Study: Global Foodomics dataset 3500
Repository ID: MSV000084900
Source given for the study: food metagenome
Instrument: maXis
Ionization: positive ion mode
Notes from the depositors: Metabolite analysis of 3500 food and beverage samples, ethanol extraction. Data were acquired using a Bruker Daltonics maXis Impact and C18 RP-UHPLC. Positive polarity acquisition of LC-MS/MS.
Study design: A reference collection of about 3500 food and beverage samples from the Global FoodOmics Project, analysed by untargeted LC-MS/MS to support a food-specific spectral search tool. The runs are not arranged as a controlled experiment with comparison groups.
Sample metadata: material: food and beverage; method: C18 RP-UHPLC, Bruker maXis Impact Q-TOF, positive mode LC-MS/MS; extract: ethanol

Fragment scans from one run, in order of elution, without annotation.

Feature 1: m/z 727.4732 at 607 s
- Major, above 30% of base peak: 727.4725
- Moderate, 5-30%: 184.0745 337.2773 339.2904 704.4765
- Minor, below 5%: 121.1028 146.9822 203.1302 340.2908 390.2780 545.4548 587.5446 704.9703

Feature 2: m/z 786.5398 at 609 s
- Major, above 30% of base peak: 184.0741 786.5421
- Moderate, 5-30%: 185.0776

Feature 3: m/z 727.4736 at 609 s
- Major, above 30% of base peak: 727.4729
- Moderate, 5-30%: 184.0737 339.2936
- Minor, below 5%: 87.0448 308.3037 337.2758 338.2812 340.2939 533.3269 589.5229 704.4662 704.9724 705.9827 725.4478

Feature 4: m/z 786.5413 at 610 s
- Major, above 30% of base peak: 184.0746 786.5417
- Moderate, 5-30%: 185.0769 605.5528

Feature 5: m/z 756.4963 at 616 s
- Major, above 30% of base peak: 184.0742 756.4931

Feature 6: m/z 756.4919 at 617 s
- Major, above 30% of base peak: 184.0744 756.4951
- Minor, below 5%: 185.0809 733.9901

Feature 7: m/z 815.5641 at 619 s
- Major, above 30% of base peak: 184.0743 815.5618
- Moderate, 5-30%: 185.0772

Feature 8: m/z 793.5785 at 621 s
- Major, above 30% of base peak: 184.0745
- Moderate, 5-30%: 108.0879 117.0917 137.1083 175.1350 185.0792 605.5531 651.5363 652.5421

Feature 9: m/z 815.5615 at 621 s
- Major, above 30% of base peak: 184.0745 815.5611
- Moderate, 5-30%: 185.0767

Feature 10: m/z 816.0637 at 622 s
- Major, above 30% of base peak: 184.0744 816.0641
- Moderate, 5-30%: 185.0773 814.5507

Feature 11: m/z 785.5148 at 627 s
- Major, above 30% of base peak: 184.0744 785.5146
- Minor, below 5%: 185.0760 762.5115

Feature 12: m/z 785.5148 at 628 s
- Major, above 30% of base peak: 184.0744 785.5160
- Minor, below 5%: 185.0819 762.5138 763.0175

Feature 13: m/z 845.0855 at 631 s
- Major, above 30% of base peak: 845.0851
- Moderate, 5-30%: 184.0723 843.5195 843.5701
- Minor, below 5%: 117.0922 157.1060 175.1364 389.2504 505.3365 621.4208 679.4635 737.5018 738.5190 843.4517

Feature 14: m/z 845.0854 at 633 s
- Major, above 30% of base peak: 845.0842
- Moderate, 5-30%: 843.5683
- Minor, below 5%: 117.0924 184.0757 273.1834 389.2563 447.2971 505.3357 563.3773 621.4225 679.4615 737.5108

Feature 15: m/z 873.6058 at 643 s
- Major, above 30% of base peak: 873.6028
- Minor, below 5%: 117.0921 157.1089 175.1353 184.0756 563.3859 621.4195 679.4643 737.5044 853.5878

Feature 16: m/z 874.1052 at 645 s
- Major, above 30% of base peak: 874.1050
- Moderate, 5-30%: 872.5951
- Minor, below 5%: 117.0889 157.1007 157.1253 175.1370 184.0773 186.1245 389.2516 505.3358 621.4169 679.4596 843.5643

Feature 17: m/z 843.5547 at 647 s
- Major, above 30% of base peak: 843.5562
- Minor, below 5%: 87.0463 184.0766 417.2423 475.2876 533.3312 534.3301 591.3721 649.4158 707.4499 765.4955 820.5582 821.0582 821.5513

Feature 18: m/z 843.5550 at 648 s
- Major, above 30% of base peak: 843.5554
- Minor, below 5%: 184.0734 417.2554 475.2920 533.3246 591.3760 649.4200 707.4468 765.5088 820.5579 821.0433 821.5594 823.5368 841.5920

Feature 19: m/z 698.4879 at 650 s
- Major, above 30% of base peak: 698.4898 698.9872
- Minor, below 5%: 697.4855 697.9659

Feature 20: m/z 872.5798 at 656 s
- Major, above 30% of base peak: 872.5778
- Minor, below 5%: 157.1237 200.1237 229.1440 417.2500 533.3278 591.3707 649.4134 650.4138 707.4617 849.5806 850.0785 870.0938 870.5946

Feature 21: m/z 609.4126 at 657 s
- Major, above 30% of base peak: 609.4124
- Moderate, 5-30%: 264.2719 280.2668 282.2812 310.3132 607.5245
- Minor, below 5%: 117.0927 236.2328 250.2540 254.2386

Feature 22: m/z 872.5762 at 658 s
- Major, above 30% of base peak: 872.5778
- Minor, below 5%: 87.0461 157.1239 359.2057 417.2501 475.2912 533.3224 591.3726 649.4091 707.4603 708.4547 849.5779 850.0884 870.6077

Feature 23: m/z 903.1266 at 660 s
- Major, above 30% of base peak: 903.1252
- Moderate, 5-30%: 901.6174
- Minor, below 5%: 157.1068 186.1299 215.1494 447.2964 505.3269 563.3638 621.4171 679.4611

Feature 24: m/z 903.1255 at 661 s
- Major, above 30% of base peak: 903.1288
- Moderate, 5-30%: 901.6044
- Minor, below 5%: 99.0851 621.4166 679.4565 737.4956

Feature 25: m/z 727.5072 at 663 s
- Major, above 30% of base peak: 727.5087
- Moderate, 5-30%: 184.0753 685.4399 725.4461
- Minor, below 5%: 724.8239

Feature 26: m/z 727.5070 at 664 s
- Major, above 30% of base peak: 727.5071
- Minor, below 5%: 727.7389

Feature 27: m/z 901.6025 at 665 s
- Major, above 30% of base peak: 901.5966
- Minor, below 5%: 87.0459 200.1217 533.3354 591.3694 649.4131 707.4517 899.1397 899.6481

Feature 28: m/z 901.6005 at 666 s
- Major, above 30% of base peak: 901.5999
- Minor, below 5%: 87.0449 99.0811 203.1310 229.1421 417.2445 475.2884 533.3327 591.3714 592.3727 649.4138 707.4584 765.4969 878.5972

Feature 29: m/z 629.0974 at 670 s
- Major, above 30% of base peak: 628.7617 629.0961 629.4326
- Moderate, 5-30%: 628.4271 629.5636
- Minor, below 5%: 628.0999 628.8925

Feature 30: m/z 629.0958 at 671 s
- Major, above 30% of base peak: 629.0967
- Minor, below 5%: 626.4010

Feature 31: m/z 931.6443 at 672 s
- Major, above 30% of base peak: 931.6440
- Minor, below 5%: 599.4894 621.4253 679.4717 737.5048 795.5534

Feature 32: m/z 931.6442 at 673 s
- Major, above 30% of base peak: 931.6448
- Minor, below 5%: 99.0803 563.3742 577.5223 621.4257 679.4595 737.5057 795.5386 853.5732

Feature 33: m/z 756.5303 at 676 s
- Major, above 30% of base peak: 756.5290
- Moderate, 5-30%: 184.0747

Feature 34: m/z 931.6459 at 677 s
- Major, above 30% of base peak: 931.6326
- Minor, below 5%: 157.1257 417.2485 475.2902 591.3676 649.4147 707.4563 765.5119 823.5350 881.5866 928.1359 929.1511

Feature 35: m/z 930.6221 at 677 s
- Major, above 30% of base peak: 930.6195
- Minor, below 5%: 87.0459 157.1245 341.1949 417.2544 475.2847 533.3334 649.4197 707.4582 765.5052 766.5235 823.5385 908.1293 928.1627

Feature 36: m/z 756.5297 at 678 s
- Major, above 30% of base peak: 756.5299
- Moderate, 5-30%: 184.0751

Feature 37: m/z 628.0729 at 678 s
- Major, above 30% of base peak: 625.3169 628.0762
- Moderate, 5-30%: 624.3880 625.3893

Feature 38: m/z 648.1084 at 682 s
- Major, above 30% of base peak: 648.1098
- Moderate, 5-30%: 243.2116 264.2651

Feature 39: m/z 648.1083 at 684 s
- Major, above 30% of base peak: 648.1075
- Minor, below 5%: 157.1043

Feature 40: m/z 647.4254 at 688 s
- Major, above 30% of base peak: 647.4258
- Moderate, 5-30%: 264.2737 389.2562 467.8141 632.0925 632.4277

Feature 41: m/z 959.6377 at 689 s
- Major, above 30% of base peak: 959.6411
- Minor, below 5%: 533.3228 765.5008 957.6776

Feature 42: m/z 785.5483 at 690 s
- Major, above 30% of base peak: 785.5527
- Moderate, 5-30%: 783.5377 783.8772
- Minor, below 5%: 783.5864

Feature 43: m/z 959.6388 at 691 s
- Major, above 30% of base peak: 959.6431
- Minor, below 5%: 533.3256 591.3696 766.4987 957.1675

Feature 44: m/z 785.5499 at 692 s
- Major, above 30% of base peak: 785.5507
- Moderate, 5-30%: 783.5409
- Minor, below 5%: 184.0751 783.8742

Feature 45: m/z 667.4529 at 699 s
- Major, above 30% of base peak: 666.7755 667.1070 667.4546 667.7892
- Minor, below 5%: 667.3289

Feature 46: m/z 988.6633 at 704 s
- Major, above 30% of base peak: 988.6624
- Minor, below 5%: 117.0928 823.5435

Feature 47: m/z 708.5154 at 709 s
- Major, above 30% of base peak: 495.2683 551.3318 607.3945 663.4563 664.4608
- Moderate, 5-30%: 439.2057 496.2743 552.3317 553.3348 608.3972 609.4035 665.4700 705.4670 706.1383

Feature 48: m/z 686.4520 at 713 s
- Major, above 30% of base peak: 686.4532
- Moderate, 5-30%: 670.7733
- Minor, below 5%: 671.1212 683.4486 684.4398

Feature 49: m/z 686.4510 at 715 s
- Major, above 30% of base peak: 686.4535
- Moderate, 5-30%: 670.7789
- Minor, below 5%: 452.7864 475.2860 671.1197 671.4543 683.4467

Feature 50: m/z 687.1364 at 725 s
- Major, above 30% of base peak: 687.1350
- Moderate, 5-30%: 685.4352
- Minor, below 5%: 389.2588 438.2894

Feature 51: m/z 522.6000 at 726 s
- Major, above 30% of base peak: 522.6005
- Moderate, 5-30%: 520.5883

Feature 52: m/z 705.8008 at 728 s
- Major, above 30% of base peak: 705.8029
- Moderate, 5-30%: 690.1303 690.4652 690.8022
- Minor, below 5%: 687.4760

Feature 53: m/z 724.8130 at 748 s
- Major, above 30% of base peak: 724.8149
- Moderate, 5-30%: 685.4437 709.4861 709.8240 710.1322 710.4877 721.4603

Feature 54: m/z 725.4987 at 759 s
- Major, above 30% of base peak: 725.4937
- Moderate, 5-30%: 685.4425

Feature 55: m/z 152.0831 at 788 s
- Major, above 30% of base peak: 91.0546 94.0681 109.0775 110.0702 110.0825 121.0756 122.0844 123.0987 135.0943 136.0986 137.0987
- Moderate, 5-30%: 96.0820 150.1028
